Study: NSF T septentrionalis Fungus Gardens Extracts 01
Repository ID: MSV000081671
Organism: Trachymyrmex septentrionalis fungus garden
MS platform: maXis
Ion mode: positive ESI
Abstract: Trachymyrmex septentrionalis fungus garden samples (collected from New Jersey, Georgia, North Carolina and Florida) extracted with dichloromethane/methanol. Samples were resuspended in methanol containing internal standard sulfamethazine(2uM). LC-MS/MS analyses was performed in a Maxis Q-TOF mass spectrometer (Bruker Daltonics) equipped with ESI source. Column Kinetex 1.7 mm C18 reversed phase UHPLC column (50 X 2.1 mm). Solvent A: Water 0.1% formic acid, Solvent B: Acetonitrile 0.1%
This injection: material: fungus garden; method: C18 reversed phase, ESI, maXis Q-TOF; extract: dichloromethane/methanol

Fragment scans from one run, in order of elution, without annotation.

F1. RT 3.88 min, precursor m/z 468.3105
> 177.1301 7;
> 230.0338 7;
> 265.1567 7;
> 274.0920 6;
> 278.2163 7;
> 306.2020 7;
> 313.1915 8;
> 369.2127 7;
> 387.2775 6;
> 411.2533 8;
> 439.1160 7;
> 449.2505 7;
> 466.2914 40;
> 468.3094 100

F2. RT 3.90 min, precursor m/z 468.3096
> 189.0880 4;
> 237.0825 4;
> 237.1605 6;
> 252.1803 4;
> 277.1089 4;
> 279.1711 5;
> 288.0116 4;
> 314.9778 4;
> 321.1376 4;
> 377.1978 4;
> 378.2403 4;
> 395.0039 4;
> 466.2879 44;
> 468.3102 100

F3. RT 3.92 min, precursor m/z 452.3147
> 185.0987 19;
> 189.1340 15;
> 237.1305 16;
> 282.1523 21;
> 323.1396 18;
> 332.2127 15;
> 339.0913 17;
> 343.1672 14;
> 364.0078 17;
> 371.1600 18;
> 382.0575 17;
> 394.2685 20;
> 397.2935 15;
> 452.3117 100

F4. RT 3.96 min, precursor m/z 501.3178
> 185.1317 41;
> 187.1538 48;
> 223.1497 53;
> 285.1797 43;
> 365.2125 44;
> 403.0708 44;
> 449.3051 46;
> 465.2990 45;
> 480.3033 42;
> 484.3043 43;
> 485.3240 48;
> 498.2808 91;
> 499.2850 100;
> 501.3115 62

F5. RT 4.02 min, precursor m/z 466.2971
> 173.1334 11;
> 199.0234 9;
> 207.1782 8;
> 208.0535 11;
> 209.1359 11;
> 323.2428 8;
> 337.1024 9;
> 373.1185 9;
> 389.9621 10;
> 408.2148 9;
> 422.2392 8;
> 463.2787 9;
> 464.2800 100;
> 466.2989 90

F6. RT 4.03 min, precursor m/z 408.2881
> 187.0399 15;
> 188.0709 12;
> 211.0736 16;
> 266.1621 24;
> 281.0460 15;
> 287.0972 14;
> 294.1937 15;
> 301.0656 12;
> 331.0803 13;
> 339.0584 14;
> 340.1126 11;
> 361.0745 12;
> 390.1821 11;
> 408.2857 100

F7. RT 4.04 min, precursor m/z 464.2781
> 173.0987 2;
> 181.0819 2;
> 193.1187 3;
> 209.1519 3;
> 221.1396 3;
> 225.1268 2;
> 264.1794 2;
> 265.1663 2;
> 323.1969 2;
> 363.2318 3;
> 443.1723 2;
> 449.2621 4;
> 462.2760 4;
> 464.2800 100

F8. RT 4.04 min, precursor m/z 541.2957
> 181.0956 14;
> 217.0499 10;
> 220.1822 10;
> 273.0618 10;
> 293.2057 10;
> 322.0316 10;
> 389.3619 11;
> 413.0217 11;
> 460.2422 10;
> 467.2573 10;
> 496.1916 10;
> 513.3352 10;
> 539.3034 19;
> 541.2944 100

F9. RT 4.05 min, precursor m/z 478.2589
> 189.1320 10;
> 203.0930 8;
> 215.1058 10;
> 219.1273 8;
> 229.1250 9;
> 245.1557 9;
> 303.1148 10;
> 313.0496 8;
> 345.2092 8;
> 387.2033 9;
> 418.1879 8;
> 441.3080 12;
> 443.2729 8;
> 478.2608 100

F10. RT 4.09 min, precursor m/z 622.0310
> 218.0534 11;
> 299.2506 10;
> 349.0488 15;
> 354.1213 12;
> 375.0468 12;
> 457.2529 10;
> 469.0807 10;
> 477.2526 11;
> 477.9907 11;
> 516.1236 11;
> 540.0062 30;
> 541.0339 12;
> 558.0146 13;
> 622.0301 100

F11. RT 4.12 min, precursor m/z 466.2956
> 201.1613 7;
> 208.0029 7;
> 228.1466 6;
> 230.0860 8;
> 272.1677 7;
> 296.0870 7;
> 318.1899 7;
> 321.0712 8;
> 336.1672 7;
> 339.0502 7;
> 351.0818 8;
> 402.2246 7;
> 464.2787 44;
> 466.2941 100

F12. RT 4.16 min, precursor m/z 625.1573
> 244.1289 16;
> 298.1251 16;
> 317.0674 78;
> 318.0775 16;
> 332.1306 17;
> 362.0457 16;
> 379.1369 16;
> 401.1159 22;
> 510.2688 18;
> 522.1933 17;
> 574.6232 22;
> 612.9874 17;
> 622.0347 100;
> 623.0339 22

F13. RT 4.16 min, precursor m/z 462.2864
> 211.1414 98;
> 213.1662 60;
> 237.0629 78;
> 238.0113 61;
> 241.1599 68;
> 249.1566 100;
> 312.1643 78;
> 325.2153 74;
> 353.1704 64;
> 354.1643 60;
> 377.2487 61;
> 413.2578 59;
> 443.2482 72;
> 447.2140 64

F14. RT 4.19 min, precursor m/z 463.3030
> 171.0772 73;
> 199.1061 65;
> 227.1415 65;
> 244.1484 69;
> 248.1920 65;
> 251.1437 71;
> 278.1954 64;
> 313.0972 94;
> 345.0941 100;
> 349.2122 85;
> 355.2372 70;
> 371.2149 64;
> 382.2942 73;
> 401.3020 92

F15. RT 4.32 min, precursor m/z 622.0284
> 274.1119 8;
> 276.1066 7;
> 317.9489 7;
> 363.0401 8;
> 379.2364 8;
> 438.1371 11;
> 443.2555 7;
> 463.1092 9;
> 493.2723 8;
> 524.2781 9;
> 526.2488 8;
> 544.2663 16;
> 586.1931 7;
> 622.0319 100

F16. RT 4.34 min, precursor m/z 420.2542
> 202.1129 6;
> 209.1297 5;
> 231.1167 7;
> 247.0922 5;
> 258.1090 6;
> 265.1860 6;
> 273.1807 5;
> 275.1601 5;
> 310.1266 7;
> 321.1122 6;
> 337.2100 5;
> 357.1993 5;
> 363.2051 5;
> 420.2519 100

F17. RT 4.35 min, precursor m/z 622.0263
> 191.1092 10;
> 195.1125 10;
> 245.2089 10;
> 281.1666 11;
> 381.0490 11;
> 408.2870 10;
> 430.2010 11;
> 458.2221 12;
> 492.2009 10;
> 539.9925 11;
> 540.3034 10;
> 541.2905 10;
> 605.3041 10;
> 622.0265 100

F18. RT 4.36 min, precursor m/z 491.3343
> 172.1176 23;
> 175.1399 21;
> 215.1353 22;
> 227.1802 30;
> 248.8770 25;
> 313.0276 22;
> 332.1373 23;
> 339.2284 26;
> 345.0647 100;
> 347.2359 29;
> 361.2000 27;
> 431.2393 26;
> 455.2790 22;
> 489.3602 60

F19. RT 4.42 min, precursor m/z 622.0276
> 270.9492 11;
> 278.0739 11;
> 343.2882 11;
> 373.1985 11;
> 407.2589 15;
> 423.2133 14;
> 441.2105 25;
> 451.2255 11;
> 466.2194 12;
> 533.2028 13;
> 540.0031 19;
> 585.2834 12;
> 620.2515 12;
> 622.0287 100

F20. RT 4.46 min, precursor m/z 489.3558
> 187.1473 50;
> 201.1668 27;
> 223.1662 30;
> 269.1904 34;
> 271.2039 29;
> 274.1841 29;
> 313.2160 22;
> 369.2141 21;
> 427.1697 34;
> 453.3424 30;
> 454.3350 24;
> 471.3424 39;
> 474.2361 28;
> 489.3525 100

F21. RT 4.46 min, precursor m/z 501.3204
> 201.1361 32;
> 249.1490 25;
> 306.1664 21;
> 325.2171 21;
> 333.2079 21;
> 343.2312 22;
> 351.1516 19;
> 407.2599 20;
> 419.3029 22;
> 427.2817 33;
> 448.2877 25;
> 465.3068 20;
> 498.3383 23;
> 501.3138 100

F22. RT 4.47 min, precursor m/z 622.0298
> 180.0771 12;
> 209.1019 18;
> 227.1098 14;
> 249.0030 15;
> 318.0245 14;
> 324.2097 13;
> 385.1936 14;
> 478.0829 12;
> 558.2441 15;
> 577.2516 14;
> 592.3079 15;
> 609.2473 15;
> 619.3554 14;
> 622.0279 100

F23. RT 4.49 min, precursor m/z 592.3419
> 219.0681 20;
> 287.0519 18;
> 294.0502 15;
> 321.1379 18;
> 370.1743 17;
> 438.3375 100;
> 439.3285 18;
> 508.1828 16;
> 522.1360 15;
> 525.6813 16;
> 576.2898 20;
> 589.3138 17;
> 590.3241 17;
> 592.3431 45

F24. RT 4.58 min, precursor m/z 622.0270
> 175.1115 11;
> 192.0704 7;
> 215.1052 8;
> 236.0693 7;
> 271.2076 7;
> 345.1509 8;
> 357.0219 8;
> 383.1868 7;
> 463.1685 8;
> 481.2466 7;
> 502.5156 11;
> 531.2308 9;
> 571.2416 7;
> 622.0291 100

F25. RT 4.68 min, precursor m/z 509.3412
> 189.1628 28;
> 191.1143 20;
> 223.1527 20;
> 241.1983 16;
> 342.2401 14;
> 350.2000 15;
> 370.1783 14;
> 385.1957 15;
> 389.2456 18;
> 451.9972 15;
> 465.3498 26;
> 489.3119 15;
> 507.2876 20;
> 509.3351 100

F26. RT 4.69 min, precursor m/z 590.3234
> 255.1630 5;
> 293.1529 4;
> 392.2877 4;
> 418.3069 13;
> 436.3219 100;
> 437.3259 41;
> 516.2998 10;
> 557.1121 5;
> 588.2943 6;
> 590.3235 85

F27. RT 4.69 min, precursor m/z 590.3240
> 418.3086 9;
> 436.3197 100;
> 437.3251 31;
> 438.3268 7;
> 516.2840 10;
> 590.3248 73

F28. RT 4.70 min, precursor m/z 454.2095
> 179.1473 15;
> 182.0769 15;
> 214.1320 15;
> 217.1901 39;
> 235.2086 57;
> 253.2162 27;
> 255.1393 28;
> 277.1206 19;
> 295.2119 15;
> 328.2430 27;
> 378.1608 17;
> 387.2399 16;
> 451.3063 22;
> 452.3118 100

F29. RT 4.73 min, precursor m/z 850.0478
> 203.1505 6;
> 203.1856 7;
> 223.1072 6;
> 224.9538 10;
> 232.0610 6;
> 273.0850 6;
> 329.1197 7;
> 358.2411 6;
> 396.2436 6;
> 524.1397 7;
> 585.1876 6;
> 651.2147 6;
> 808.0010 100;
> 809.0071 15

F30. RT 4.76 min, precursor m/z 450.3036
> 193.0833 23;
> 203.0902 16;
> 211.1400 18;
> 215.1065 18;
> 216.1813 19;
> 223.1502 26;
> 245.1347 16;
> 345.0627 17;
> 389.2863 18;
> 403.2167 18;
> 404.2064 22;
> 409.1785 17;
> 448.2774 26;
> 450.3067 100
